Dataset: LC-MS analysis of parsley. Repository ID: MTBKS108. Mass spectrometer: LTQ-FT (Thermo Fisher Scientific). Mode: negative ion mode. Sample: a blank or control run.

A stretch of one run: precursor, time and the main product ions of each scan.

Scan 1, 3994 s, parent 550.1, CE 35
strong (>30%): 221.9 456.2
medium (5-30%): 202.0 203.9 219.9 444.1 506.3 508.3 514.2 516.4 534.0 545.0
weak (<5%): 207.1 260.9 356.6 498.5 507.2 542.9

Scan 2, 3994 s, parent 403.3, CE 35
strong (>30%): 339.3 357.2 385.2
medium (5-30%): 307.1 330.4 359.4 365.1 366.3 367.2
weak (<5%): 205.2 229.0 257.3 263.4 287.2 331.4 375.5 385.8 395.2

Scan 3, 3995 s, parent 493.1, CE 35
strong (>30%): 454.3 456.3 457.3
medium (5-30%): 446.2 447.3 455.3 475.2
weak (<5%): 423.8 448.9 474.4

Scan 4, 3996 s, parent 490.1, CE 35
strong (>30%): 454.3
weak (<5%): 443.4 444.2 452.3

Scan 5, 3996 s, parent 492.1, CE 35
strong (>30%): 454.3 455.2 456.2
medium (5-30%): 445.3
weak (<5%): 446.4 453.7 474.1

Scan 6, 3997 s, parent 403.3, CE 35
strong (>30%): 339.4 357.3
medium (5-30%): 307.0 358.9 365.2 366.2 367.1 385.3 400.9
weak (<5%): 289.1 293.0 309.3 335.1 364.0 375.0 395.2 397.6

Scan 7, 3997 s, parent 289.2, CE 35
strong (>30%): 271.3
weak (<5%): 273.2

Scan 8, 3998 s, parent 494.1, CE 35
strong (>30%): 456.3 457.3 458.3
medium (5-30%): 447.4 448.4 455.2
weak (<5%): 409.0 432.7 476.1 479.4

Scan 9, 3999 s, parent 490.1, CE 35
strong (>30%): 454.2

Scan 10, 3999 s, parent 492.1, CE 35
strong (>30%): 454.3 456.2
medium (5-30%): 445.4 455.3
weak (<5%): 446.3

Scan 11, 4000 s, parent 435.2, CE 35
strong (>30%): 353.3 389.2 399.0 415.3 417.0
medium (5-30%): 215.1 234.9 279.0 321.5 335.1 339.3 351.0 357.3 371.1 390.9 400.4 406.4 417.8

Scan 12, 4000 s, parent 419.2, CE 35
strong (>30%): 355.3 373.4
medium (5-30%): 260.9 372.7 375.5 383.2 384.1 401.3 402.7 419.0
weak (<5%): 217.3 289.2 358.0 371.3 374.4 392.3 400.0 411.4

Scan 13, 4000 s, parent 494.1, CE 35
strong (>30%): 456.3 457.2 458.3
medium (5-30%): 447.6 448.5 455.2 476.3

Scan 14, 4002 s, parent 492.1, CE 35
strong (>30%): 454.2 456.2
medium (5-30%): 445.4 446.4 455.3
weak (<5%): 473.9

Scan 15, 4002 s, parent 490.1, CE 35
strong (>30%): 454.2
weak (<5%): 452.3 455.3

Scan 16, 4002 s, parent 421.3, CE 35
strong (>30%): 357.4 374.8 386.2 403.2
medium (5-30%): 254.8 325.5 339.3 341.2 373.7 375.4 377.3 385.2
weak (<5%): 227.5 271.1 304.8 343.6 356.2 383.6

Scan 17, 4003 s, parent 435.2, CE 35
strong (>30%): 295.2 353.2 389.2 391.2 399.2 400.3 415.1 416.9
medium (5-30%): 335.4 337.0 339.4 343.3 370.4 371.5 397.9 413.1 418.4 419.4

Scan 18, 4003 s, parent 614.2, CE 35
strong (>30%): 556.1 568.1 570.2 596.2 597.0 614.3
medium (5-30%): 209.1 343.0 432.1 516.0 517.5 518.4 530.5 542.5 552.2 553.2 571.1 573.8

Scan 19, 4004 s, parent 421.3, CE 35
strong (>30%): 325.4 357.3 375.2
medium (5-30%): 275.0 283.5 321.6 339.3 378.0 385.3 386.3 391.4 401.2 402.5 403.3 415.0
weak (<5%): 285.4 337.2 404.2

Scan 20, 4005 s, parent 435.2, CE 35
strong (>30%): 321.2 321.9 353.2 371.3 389.2 398.5 400.3 407.0
medium (5-30%): 218.3 291.1 335.5 339.1 340.1 354.4 390.0 403.2 417.4 419.5

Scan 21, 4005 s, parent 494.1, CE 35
strong (>30%): 456.3 457.2 458.4
medium (5-30%): 455.3 475.7
weak (<5%): 398.2 409.2 446.9 448.6 450.3 484.8

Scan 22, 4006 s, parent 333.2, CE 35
strong (>30%): 315.2
medium (5-30%): 255.2 271.2 297.3
weak (<5%): 217.0 221.4 235.0 268.6 287.3

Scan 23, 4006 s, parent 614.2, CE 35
strong (>30%): 228.8 362.2 450.4 516.0 517.2 534.2 541.3 546.3 563.4 567.7 568.6 570.0 578.3 585.9 594.9 595.5 596.7
medium (5-30%): 355.0

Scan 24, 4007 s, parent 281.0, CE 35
strong (>30%): 237.2 263.0 265.2
medium (5-30%): 96.9 131.0 187.4 219.3 233.3 235.0 239.2 253.3 264.1 281.1
weak (<5%): 109.0 183.0 213.0 221.2 243.4

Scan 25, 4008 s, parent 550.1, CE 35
strong (>30%): 219.9 454.2 514.2
medium (5-30%): 202.0 527.4
weak (<5%): 437.1 465.9 476.4 477.8 493.1 503.6 505.9 508.6 531.8 549.9

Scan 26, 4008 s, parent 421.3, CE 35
strong (>30%): 339.4 357.3 375.1 385.2 386.3 403.3
medium (5-30%): 181.1 321.2 325.4 333.1 343.1 353.3 363.0 374.4 376.7 377.6 391.3 415.4

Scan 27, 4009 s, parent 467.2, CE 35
strong (>30%): 382.4 419.9 421.4 449.3 450.4
medium (5-30%): 330.9 335.5 371.0 381.4 392.8 409.0 420.7 422.2 423.0 429.5 439.4 448.0 451.4

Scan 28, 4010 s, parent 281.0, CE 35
strong (>30%): 235.0 237.1 239.3 263.0 265.2
medium (5-30%): 121.1 124.9 134.2 179.2 184.9 193.2 197.1 221.1 223.4 225.5 228.1 237.7 281.2

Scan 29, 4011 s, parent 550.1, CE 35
strong (>30%): 219.9 454.3 514.4
medium (5-30%): 201.9 504.1 532.2
weak (<5%): 256.8 321.4 394.1 455.4 533.0 535.1

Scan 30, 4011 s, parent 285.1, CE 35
strong (>30%): 241.3 267.2
medium (5-30%): 223.4 249.2 268.1 269.1 273.1
weak (<5%): 92.9 168.9 171.3 239.3 246.9 257.3

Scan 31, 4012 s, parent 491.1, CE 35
strong (>30%): 454.2 455.2
medium (5-30%): 445.3
weak (<5%): 472.9

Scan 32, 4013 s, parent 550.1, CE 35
strong (>30%): 219.8 454.2 514.2
medium (5-30%): 201.9 504.2 506.5 532.9 535.6
weak (<5%): 512.4 541.4

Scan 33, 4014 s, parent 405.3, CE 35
strong (>30%): 359.2
medium (5-30%): 341.5 364.8 370.1 387.4
weak (<5%): 377.3 385.1

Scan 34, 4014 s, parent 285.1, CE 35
strong (>30%): 241.3 267.1
medium (5-30%): 223.2 268.2 269.2
weak (<5%): 172.7 191.0 225.0 239.3 257.5

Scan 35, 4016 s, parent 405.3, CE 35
strong (>30%): 359.3
medium (5-30%): 341.4 361.1 387.2

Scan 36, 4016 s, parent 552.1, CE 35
strong (>30%): 221.9 456.3
medium (5-30%): 203.9 452.7 506.4 507.5 514.3 516.4
weak (<5%): 219.8 252.1 406.9 454.3 508.3 533.5

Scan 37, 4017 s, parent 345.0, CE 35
strong (>30%): 281.0
medium (5-30%): 309.5 327.3
weak (<5%): 283.2 300.7 330.9

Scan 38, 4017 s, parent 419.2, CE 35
strong (>30%): 355.3 373.1
medium (5-30%): 215.3 337.5 339.3 351.0 353.5 375.2 382.2 382.9 384.2 399.2 401.1
weak (<5%): 271.5 373.9 376.5 390.4 412.5

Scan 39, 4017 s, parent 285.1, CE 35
strong (>30%): 241.2 267.2
medium (5-30%): 223.2 225.3 239.2 269.2
weak (<5%): 125.0 249.2 250.0 251.3 257.2 268.2 269.8 285.0

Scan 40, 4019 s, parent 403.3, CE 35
strong (>30%): 339.3 357.2
medium (5-30%): 257.2 261.1 289.1 359.4 365.2 385.2
weak (<5%): 141.1 299.9 304.2 308.1 321.6 330.8 343.3 357.9 367.4 383.0

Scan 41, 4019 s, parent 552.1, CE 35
strong (>30%): 221.8 456.3
medium (5-30%): 203.9 219.9 454.0 505.9 508.1 514.3 516.3 534.7
weak (<5%): 201.9 223.2 439.3 444.4 462.4 532.1 533.6

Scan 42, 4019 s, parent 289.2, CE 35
strong (>30%): 271.2
weak (<5%): 273.0

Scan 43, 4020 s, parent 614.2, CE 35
strong (>30%): 423.6 526.5 552.0 568.2 570.0 578.3 593.6 595.3 604.6
medium (5-30%): 339.4 485.5 509.5 517.9 529.1 585.4 607.2

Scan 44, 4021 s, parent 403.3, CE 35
strong (>30%): 339.4 357.3
medium (5-30%): 273.1 341.3 367.3 384.9 385.6
weak (<5%): 129.3 159.0 219.1 221.2 235.3 289.1 291.3 316.5 365.3 369.3 387.2

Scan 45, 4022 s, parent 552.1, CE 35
strong (>30%): 221.9 456.2 516.4
medium (5-30%): 204.0 219.8 454.6 505.9 514.1
weak (<5%): 221.0 222.9 349.3 419.3 480.2 483.9 493.5 496.4 534.6 535.2

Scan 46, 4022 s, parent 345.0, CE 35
strong (>30%): 281.0 327.3
medium (5-30%): 300.8 309.3
weak (<5%): 283.2

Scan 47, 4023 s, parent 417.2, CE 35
strong (>30%): 353.3 371.2 399.2
medium (5-30%): 217.3 335.3 349.0 369.2 372.8 381.3 401.2
weak (<5%): 120.8 169.3 215.1 332.0 379.3 380.0 388.5 400.2

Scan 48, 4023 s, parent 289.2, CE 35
strong (>30%): 271.2
weak (<5%): 273.3

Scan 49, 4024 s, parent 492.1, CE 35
strong (>30%): 454.3 455.4 456.3
medium (5-30%): 445.5
weak (<5%): 446.4

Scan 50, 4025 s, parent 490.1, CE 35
strong (>30%): 454.3
weak (<5%): 452.4

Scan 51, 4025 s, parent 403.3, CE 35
strong (>30%): 339.3 357.3
medium (5-30%): 306.9 310.5 359.4 367.3 385.2 395.4
weak (<5%): 191.4 204.6 215.0 247.1 289.2 335.1 341.2 362.6 397.4 399.1

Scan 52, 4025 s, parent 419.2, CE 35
strong (>30%): 355.3 373.3
medium (5-30%): 305.4 337.3 375.3 376.5 383.3 401.1
weak (<5%): 232.9 289.2 334.1 346.3 346.9 351.0 377.3 391.5 392.3 399.2

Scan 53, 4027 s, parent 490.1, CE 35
strong (>30%): 454.2
weak (<5%): 452.4

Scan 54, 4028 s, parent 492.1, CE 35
strong (>30%): 454.2 455.3 456.2
medium (5-30%): 445.4
weak (<5%): 446.4 474.0

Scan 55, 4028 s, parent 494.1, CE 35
strong (>30%): 456.3 457.2 458.3
medium (5-30%): 447.6 455.4
weak (<5%): 321.0 415.2 448.5 470.9 475.7 484.6

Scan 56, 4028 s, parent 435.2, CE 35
strong (>30%): 259.3 335.3 339.2 353.4 389.1 391.3 400.4 417.1 419.3
medium (5-30%): 277.1 289.1 367.0 370.5 372.3 373.0 390.1 415.3 418.2

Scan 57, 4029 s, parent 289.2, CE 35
strong (>30%): 271.3

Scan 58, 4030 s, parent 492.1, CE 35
strong (>30%): 454.2 455.4 456.3
medium (5-30%): 445.3
weak (<5%): 446.2 473.4

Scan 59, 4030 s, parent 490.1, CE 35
strong (>30%): 454.2

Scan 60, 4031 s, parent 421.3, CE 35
strong (>30%): 357.3 375.0
medium (5-30%): 273.0 275.5 325.2 329.4 339.5 341.5 343.3 363.3 365.1 378.4 384.0 385.3 386.2 403.3 404.5 412.3

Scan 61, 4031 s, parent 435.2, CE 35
strong (>30%): 277.2 321.5 363.2 371.5 373.3 388.7 389.5 391.3 399.2 400.2 408.0 415.0 417.4 418.1
medium (5-30%): 313.3 379.1 392.3 433.4

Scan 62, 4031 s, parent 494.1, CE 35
strong (>30%): 456.3 457.3 458.3
medium (5-30%): 447.5 448.2 455.2 476.5
weak (<5%): 367.1 426.2 451.0

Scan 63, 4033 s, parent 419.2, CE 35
strong (>30%): 339.4 357.3 375.2
medium (5-30%): 273.3 325.3 341.5 347.1 377.2 385.4 386.3 401.3 403.3
weak (<5%): 211.0 241.1 255.0 321.1 384.1 404.0

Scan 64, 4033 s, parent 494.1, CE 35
strong (>30%): 456.3 457.3 458.3
medium (5-30%): 447.6 455.3 476.2
weak (<5%): 398.2 448.8 475.3 479.3 493.9

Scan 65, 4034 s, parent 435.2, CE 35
strong (>30%): 339.2 353.4 371.3 389.2 399.3 417.1 420.3
medium (5-30%): 157.0 243.2 305.1 355.4 379.2 390.1 390.9 412.5 417.9 429.1 431.2

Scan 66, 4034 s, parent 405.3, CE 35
strong (>30%): 293.0 311.0 343.3 361.3 389.3
medium (5-30%): 274.8 312.0 329.4 339.0 339.8 365.2 371.4 372.2 390.1
weak (<5%): 278.7 294.0 380.2 391.2

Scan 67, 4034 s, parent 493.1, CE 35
strong (>30%): 454.3 456.3 457.3
medium (5-30%): 455.3
weak (<5%): 446.6 449.2 474.9

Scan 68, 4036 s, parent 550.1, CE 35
strong (>30%): 219.8 454.3 514.3
medium (5-30%): 201.8 504.4 535.0
weak (<5%): 223.1 419.2 420.6 460.4 462.1 466.6 496.2 526.8 532.3

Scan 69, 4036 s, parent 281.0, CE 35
strong (>30%): 237.0 263.2 265.0
medium (5-30%): 81.1 171.3 173.0 176.9 183.0 235.2 245.0
weak (<5%): 130.8 149.2 185.0 195.2 218.9 251.2 252.9

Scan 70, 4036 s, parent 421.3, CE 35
strong (>30%): 325.3 339.4 357.2 375.2 385.2 386.0 403.2
medium (5-30%): 257.3 297.2 330.7 341.1 343.3 348.8 353.0 374.3 376.7 383.7 404.0

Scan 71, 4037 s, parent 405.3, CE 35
strong (>30%): 311.1 343.3 361.2 389.3
medium (5-30%): 293.0 312.1 329.4 371.2
weak (<5%): 124.9 152.9 175.2 313.6 322.9 325.3 363.0 390.0 391.4 392.2

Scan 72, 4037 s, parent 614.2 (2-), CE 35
strong (>30%): 554.0 557.6 568.5 570.3 595.8
medium (5-30%): 282.0 317.1 356.8 440.1 493.3 524.3 540.8 546.0 555.2 576.6 578.0 592.9 596.9

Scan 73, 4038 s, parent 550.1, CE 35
strong (>30%): 219.9 454.3
medium (5-30%): 201.8 504.1 505.9 512.2 514.3 532.2
weak (<5%): 166.9 378.4 449.2 452.2 465.2 481.6 489.8 513.6 521.5

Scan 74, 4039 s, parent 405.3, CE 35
strong (>30%): 359.2
medium (5-30%): 341.4 387.4
weak (<5%): 310.9 361.3
